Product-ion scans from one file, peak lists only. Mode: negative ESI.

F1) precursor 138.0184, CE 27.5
<pre>
[138.0185, 100]
[108.0203, 46]
[94.0364, 6]
[94.0285, 2]
[93.0332, 1]
[67.0174, 1]
[111.0073, 1]
</pre>

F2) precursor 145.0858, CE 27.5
<pre>
[99.0801, 100]
[145.0858, 66]
[101.0593, 16]
[83.0487, 9]
[81.0332, 6]
[85.0281, 5]
[73.0279, 5]
[71.0124, 4]
[97.0644, 4]
[59.0123, 4]
[127.0751, 3]
[99.0439, 3]
[127.0388, 3]
[143.0339, 2]
</pre>

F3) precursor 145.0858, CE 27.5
<pre>
[145.0858, 100]
[99.0801, 60]
[101.0594, 19]
[83.0487, 9]
[59.0124, 4]
[81.0331, 4]
[73.0280, 3]
[127.0752, 3]
[71.0123, 3]
[143.0703, 3]
[85.0281, 3]
[99.0439, 2]
[97.0641, 2]
[127.0386, 2]
[143.0342, 2]
[71.0487, 2]
[102.0547, 2]
[109.0645, 2]
[87.0074, 1]
[101.0956, 1]
[127.0501, 1]
</pre>

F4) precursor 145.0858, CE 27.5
<pre>
[99.0801, 100]
[145.0858, 75]
[101.0594, 51]
[83.0488, 26]
[71.0488, 14]
[81.0331, 13]
[85.0279, 11]
[59.0124, 11]
[57.0332, 8]
[73.0279, 8]
[99.0439, 8]
[127.0390, 7]
[127.0751, 7]
[71.0124, 7]
[65.0381, 4]
[87.0073, 4]
[127.0501, 4]
[143.0334, 3]
[118.0285, 3]
[101.0230, 3]
[102.0543, 3]
[117.0339, 3]
[84.0439, 2]
[128.0341, 2]
[74.0232, 2]
[115.0021, 2]
[99.0068, 2]
</pre>

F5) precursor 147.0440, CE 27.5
<pre>
[71.0124, 100]
[147.0440, 92]
[59.0124, 89]
[103.0023, 79]
[99.0074, 76]
[119.0489, 36]
[87.0074, 25]
[75.0073, 19]
[72.9917, 14]
[85.0280, 12]
[129.0183, 10]
[89.0230, 9]
[101.0230, 8]
[57.0331, 6]
[55.0175, 5]
[83.0124, 3]
[68.9967, 3]
[100.9866, 3]
[82.0284, 2]
[101.0596, 2]
[120.0654, 2]
[58.0046, 2]
[103.0387, 2]
</pre>

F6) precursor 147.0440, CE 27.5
<pre>
[71.0124, 100]
[99.0074, 92]
[59.0124, 71]
[147.0441, 43]
[75.0073, 29]
[85.0280, 16]
[129.0182, 12]
[57.0331, 10]
[87.0072, 10]
[89.0229, 10]
[101.0231, 10]
[61.9869, 8]
[72.9916, 7]
[55.0175, 6]
[83.0124, 6]
[111.0074, 4]
[73.0282, 4]
[68.9967, 3]
[84.9916, 3]
[117.0182, 3]
[101.0594, 3]
[119.0489, 3]
[103.0388, 2]
[67.0176, 2]
</pre>

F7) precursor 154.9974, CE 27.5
<pre>
[93.0332, 100]
[154.9976, 62]
[55.0175, 61]
[83.0124, 44]
[111.0438, 22]
[137.0231, 19]
[83.0488, 14]
[127.0026, 11]
[71.0125, 10]
[114.0545, 8]
[111.0073, 7]
[140.0101, 6]
[109.0283, 5]
[81.0331, 5]
[67.0174, 5]
[78.9574, 2]
[65.0383, 2]
[85.0280, 2]
[139.9741, 2]
</pre>

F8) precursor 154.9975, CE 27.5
<pre>
[67.0175, 100]
[93.0332, 90]
[111.0074, 42]
[154.9976, 14]
[111.0437, 13]
[83.0488, 12]
[137.0231, 11]
[81.0333, 4]
[140.0105, 4]
[65.0382, 3]
[114.0551, 2]
[55.0174, 2]
</pre>

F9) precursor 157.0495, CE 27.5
<pre>
[113.0595, 100]
[157.0496, 11]
</pre>

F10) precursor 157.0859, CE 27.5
<pre>
[157.0859, 100]
[111.0801, 57]
[113.0595, 42]
[95.0488, 32]
[83.0487, 30]
[58.0046, 20]
[127.0024, 12]
[59.0124, 10]
[121.0282, 10]
[71.0125, 8]
[85.0282, 7]
[139.0397, 6]
[115.0025, 6]
[99.0073, 6]
[57.0332, 5]
[113.0960, 5]
[69.0330, 5]
[68.9969, 4]
[81.0331, 4]
[93.0331, 4]
[85.0643, 4]
[139.0757, 4]
[75.0074, 3]
[127.0751, 3]
[111.0070, 3]
[137.0218, 3]
[67.0173, 2]
</pre>

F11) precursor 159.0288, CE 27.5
<pre>
[83.0124, 100]
[57.0332, 26]
[87.0437, 16]
[85.0280, 15]
[159.0286, 8]
[127.0024, 8]
[55.0175, 8]
[71.0123, 7]
[97.0281, 5]
[99.0073, 5]
[59.0123, 4]
[113.0594, 4]
[115.0023, 4]
[58.0045, 3]
[87.0073, 3]
[111.0075, 2]
[157.0494, 2]
[129.0183, 2]
[88.0389, 2]
[73.0280, 2]
</pre>

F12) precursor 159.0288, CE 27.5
<pre>
[83.0124, 100]
[57.0332, 25]
[87.0437, 17]
[85.0281, 15]
[55.0175, 8]
[71.0124, 8]
[127.0023, 7]
[159.0293, 7]
[99.0074, 6]
[97.0281, 5]
[113.0599, 4]
[115.0028, 4]
[59.0126, 3]
[88.0392, 3]
[73.0283, 3]
[58.0046, 2]
[69.0333, 2]
[87.0076, 2]
[157.0504, 2]
[129.0180, 2]
</pre>

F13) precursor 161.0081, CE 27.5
<pre>
[85.0281, 100]
[161.0083, 92]
[59.0124, 81]
[71.0124, 72]
[73.0281, 55]
[72.9917, 47]
[131.0338, 44]
[89.0230, 28]
[83.0124, 24]
[99.0073, 19]
[103.9189, 16]
[87.0072, 14]
[101.0230, 14]
[81.0332, 14]
[57.0331, 11]
[113.0232, 10]
[97.0281, 8]
[106.9424, 7]
[75.0073, 7]
[69.0331, 6]
[143.0338, 4]
[125.0233, 4]
[104.9268, 4]
[55.0174, 3]
[99.0439, 3]
[58.0046, 3]
[103.0024, 2]
[95.0125, 2]
</pre>

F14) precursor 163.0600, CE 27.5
<pre>
[101.0230, 100]
[163.0601, 31]
[119.0337, 10]
[73.0280, 3]
</pre>

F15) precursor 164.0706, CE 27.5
<pre>
[147.0440, 100]
[164.0708, 54]
[72.0076, 37]
[91.0539, 5]
[92.9968, 3]
</pre>

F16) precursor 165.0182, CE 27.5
<pre>
[121.0282, 100]
[165.0183, 65]
[93.0331, 9]
[77.0382, 9]
[92.9967, 6]
[79.0174, 4]
[137.0232, 2]
</pre>

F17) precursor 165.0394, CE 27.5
<pre>
[87.0073, 100]
[105.0180, 77]
[165.0395, 74]
[75.0073, 55]
[99.0074, 18]
[59.0124, 10]
[147.0288, 10]
[71.0124, 8]
[129.0184, 6]
[72.9917, 6]
[101.0232, 4]
[73.0281, 4]
[117.0179, 3]
[89.0228, 3]
</pre>

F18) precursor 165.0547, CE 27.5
<pre>
[135.0439, 100]
[93.0331, 20]
[121.0282, 9]
[165.0546, 8]
[108.0203, 4]
[77.0383, 2]
[137.0233, 2]
[136.0474, 2]
</pre>

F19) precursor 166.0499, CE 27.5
<pre>
[166.0500, 100]
[136.0518, 22]
[121.0519, 3]
[66.0335, 2]
[123.0440, 1]
[122.0603, 1]
[95.0123, 1]
[121.0284, 1]
[152.0103, 1]
[92.0490, 1]
[122.0316, 1]
[135.0442, 1]
[124.0387, 1]
[93.0332, 1]
[108.0202, 1]
[108.0438, 1]
[93.9998, 1]
[107.0363, 1]
[122.0235, 1]
[148.0393, 1]
[80.0491, 1]
[118.0289, 1]
[120.0441, 1]
[137.0553, 1]
</pre>

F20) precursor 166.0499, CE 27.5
<pre>
[166.0499, 100]
[151.0264, 32]
[121.0282, 12]
[136.0518, 11]
[93.0332, 1]
[152.0299, 1]
</pre>

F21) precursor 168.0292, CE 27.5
<pre>
[168.0291, 100]
[138.0311, 21]
[137.0232, 10]
[108.0440, 3]
[124.0470, 1]
[153.0053, 1]
[109.0283, 1]
[122.0594, 1]
[82.0283, 1]
[124.0151, 1]
[97.0280, 1]
[124.0752, 1]
[138.0546, 1]
[151.0389, 1]
[65.9971, 1]
[125.0595, 1]
[65.0382, 1]
[107.0483, 1]
[112.0389, 1]
[66.0333, 1]
[69.0332, 1]
[96.0439, 1]
[109.0152, 1]
[111.0515, 1]
[123.0306, 1]
[124.0387, 1]
[125.0238, 1]
[150.0545, 1]
</pre>

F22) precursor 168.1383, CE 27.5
<pre>
[58.0284, 100]
[168.1384, 8]
[140.0423, 8]
[139.0351, 6]
[82.9525, 2]
</pre>

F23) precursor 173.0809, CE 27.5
<pre>
[111.0802, 100]
[93.0332, 81]
[173.0810, 41]
[73.0281, 25]
[83.0488, 24]
[111.0438, 18]
[137.0233, 13]
[67.0175, 9]
[129.0908, 6]
[99.0437, 6]
[71.0124, 6]
[99.0073, 6]
[57.0332, 5]
[155.0340, 5]
[81.0331, 5]
[109.0648, 4]
[85.0280, 4]
[69.0330, 3]
[143.0335, 3]
[129.0184, 3]
[59.0125, 3]
</pre>

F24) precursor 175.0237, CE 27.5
<pre>
[115.0023, 100]
[87.0073, 81]
[71.0124, 37]
[175.0239, 27]
[59.0124, 25]
[72.9916, 4]
[73.0281, 4]
[85.0281, 3]
</pre>

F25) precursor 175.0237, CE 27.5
<pre>
[115.0023, 100]
[87.0073, 92]
[71.0124, 33]
[59.0124, 24]
[175.0237, 24]
[73.0281, 4]
[85.0283, 4]
[72.9919, 3]
</pre>

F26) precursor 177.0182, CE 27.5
<pre>
[149.0233, 100]
[121.0282, 43]
[177.0184, 39]
[68.9968, 22]
[65.0018, 21]
[162.0313, 18]
[93.0331, 18]
[167.0340, 13]
[67.0175, 13]
[59.0124, 12]
[92.9968, 9]
[77.0382, 8]
[81.0331, 6]
[101.0229, 6]
[115.0386, 5]
[133.0286, 4]
[105.0331, 3]
[150.0267, 3]
[95.0489, 3]
[65.0383, 3]
</pre>

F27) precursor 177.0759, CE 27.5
<pre>
[101.0230, 100]
[115.0387, 96]
[177.0760, 46]
[59.0123, 4]
[71.0122, 2]
[57.0331, 2]
[87.0438, 2]
</pre>

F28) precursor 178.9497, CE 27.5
<pre>
[136.9389, 100]
[178.9494, 45]
[87.0073, 33]
[161.0445, 23]
[151.9260, 15]
[71.0124, 12]
[78.9576, 12]
[59.0124, 12]
[99.0073, 9]
[117.0179, 7]
[85.0281, 6]
[134.9596, 6]
[101.0230, 4]
[125.0231, 4]
[89.0229, 4]
[141.0182, 4]
[73.0280, 4]
[97.0281, 3]
[137.9398, 3]
[83.0123, 2]
[159.0289, 2]
</pre>

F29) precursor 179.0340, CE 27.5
<pre>
[135.0439, 100]
[179.0342, 17]
[134.0361, 7]
[87.0073, 6]
[161.0446, 4]
[71.0124, 3]
[146.0363, 3]
[59.0124, 3]
[136.0472, 2]
[164.0468, 2]
</pre>

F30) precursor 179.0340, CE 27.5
<pre>
[135.0439, 100]
[179.0342, 18]
[87.0073, 8]
[134.0362, 7]
[161.0446, 5]
[59.0124, 3]
[107.0489, 2]
[71.0124, 2]
[99.0073, 2]
[136.0474, 2]
[85.0281, 2]
</pre>

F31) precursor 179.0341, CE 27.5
<pre>
[135.0439, 100]
[87.0073, 32]
[179.0341, 22]
[161.0446, 20]
[59.0124, 17]
[71.0124, 16]
[146.0361, 14]
[99.0073, 10]
[164.0468, 8]
[89.0229, 7]
[85.0280, 7]
[134.0361, 7]
[117.0180, 6]
[125.0231, 5]
[101.0229, 5]
[73.0281, 4]
[107.0487, 3]
[97.0281, 3]
[109.0281, 3]
[113.0233, 3]
[141.0184, 2]
[83.0123, 2]
[136.0475, 2]
[151.0391, 2]
[107.0124, 2]
</pre>

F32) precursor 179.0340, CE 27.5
<pre>
[135.0439, 100]
[179.0342, 19]
[87.0073, 10]
[134.0362, 7]
[161.0446, 6]
[71.0124, 3]
[59.0124, 3]
[99.0074, 2]
[85.0281, 2]
</pre>

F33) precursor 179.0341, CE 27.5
<pre>
[135.0439, 100]
[87.0073, 32]
[179.0341, 22]
[161.0446, 20]
[59.0124, 17]
[71.0124, 16]
[146.0361, 14]
[99.0073, 10]
[164.0468, 8]
[89.0229, 7]
[85.0280, 7]
[134.0361, 7]
[117.0180, 6]
[125.0231, 5]
[101.0229, 5]
[73.0281, 4]
[107.0487, 3]
[97.0281, 3]
[109.0281, 3]
[113.0233, 3]
[141.0184, 2]
[83.0123, 2]
[136.0475, 2]
[151.0391, 2]
[107.0124, 2]
</pre>

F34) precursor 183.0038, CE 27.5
<pre>
[183.0039, 100]
[123.0075, 20]
[153.0057, 19]
[95.0124, 10]
[112.9842, 7]
[68.9940, 5]
[109.0157, 5]
[137.0107, 4]
[121.0648, 3]
[83.0487, 2]
[140.0709, 2]
[125.0106, 1]
[67.0174, 1]
[69.0331, 1]
[97.0281, 1]
[123.0440, 1]
[139.0750, 1]
[111.0437, 1]
[112.0390, 1]
[79.0171, 1]
[57.0330, 1]
[109.0645, 1]
[139.1116, 1]
[165.0553, 1]
[59.0123, 1]
[81.0326, 1]
[168.0055, 1]
</pre>

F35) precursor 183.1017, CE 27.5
<pre>
[183.1020, 100]
[112.9842, 64]
[68.9943, 44]
[57.0333, 22]
[121.0648, 15]
[67.0540, 11]
[93.0695, 8]
[83.0490, 6]
[159.8968, 6]
[140.0704, 5]
</pre>

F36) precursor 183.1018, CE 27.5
<pre>
[139.1117, 100]
[112.9843, 15]
[68.9943, 10]
[97.0645, 9]
[85.0644, 7]
[183.1019, 5]
[83.0488, 5]
[123.0803, 4]
[69.0331, 4]
</pre>

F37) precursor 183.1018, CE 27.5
<pre>
[112.9842, 100]
[68.9943, 59]
[183.1017, 22]
[121.0648, 10]
[140.0704, 9]
[83.0488, 8]
[139.1112, 7]
[121.1009, 6]
[139.0751, 6]
[111.0440, 5]
[124.0153, 4]
[96.0441, 4]
[81.0332, 3]
[59.0124, 3]
[97.0281, 3]
[69.0331, 3]
[112.0393, 3]
[123.0439, 3]
[168.0056, 3]
[111.0803, 3]
[124.0394, 3]
[57.0332, 2]
[95.0490, 2]
[125.0232, 2]
[165.0910, 2]
[94.0285, 2]
</pre>

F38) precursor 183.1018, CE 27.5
<pre>
[183.1019, 100]
[125.0595, 38]
[123.0802, 9]
[57.0332, 6]
[112.9843, 4]
[68.9943, 3]
[121.0642, 2]
[139.0754, 1]
[83.0488, 1]
[110.9896, 1]
[105.0697, 1]
[124.0152, 1]
[138.0312, 1]
[69.0329, 1]
[139.0390, 1]
[168.0056, 1]
</pre>

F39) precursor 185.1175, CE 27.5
<pre>
[185.1175, 100]
[113.0594, 55]
[71.0488, 25]
[59.0125, 15]
[167.1068, 9]
[85.0643, 6]
[97.0644, 5]
[141.0908, 5]
[139.1113, 5]
[113.0229, 3]
[141.0546, 3]
[69.0330, 3]
[71.0124, 2]
[123.0437, 2]
[125.0231, 2]
[96.9684, 2]
[57.0331, 2]
[139.0395, 2]
[85.0278, 2]
[97.0279, 2]
[78.9577, 2]
[111.0432, 2]
[123.0799, 2]
[141.0731, 2]
[81.9180, 1]
[99.0070, 1]
[83.0488, 1]
</pre>

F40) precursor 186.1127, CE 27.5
<pre>
[125.0959, 100]
[186.1127, 94]
[97.0644, 11]
[142.1226, 6]
[123.0804, 5]
[168.1018, 4]
[57.0329, 2]
</pre>

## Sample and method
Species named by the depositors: Ginkgo biloba
Acquired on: Q Exactive
Data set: Reference metabolome of Ginkgo biloba, several tissues, redundant spectra removed
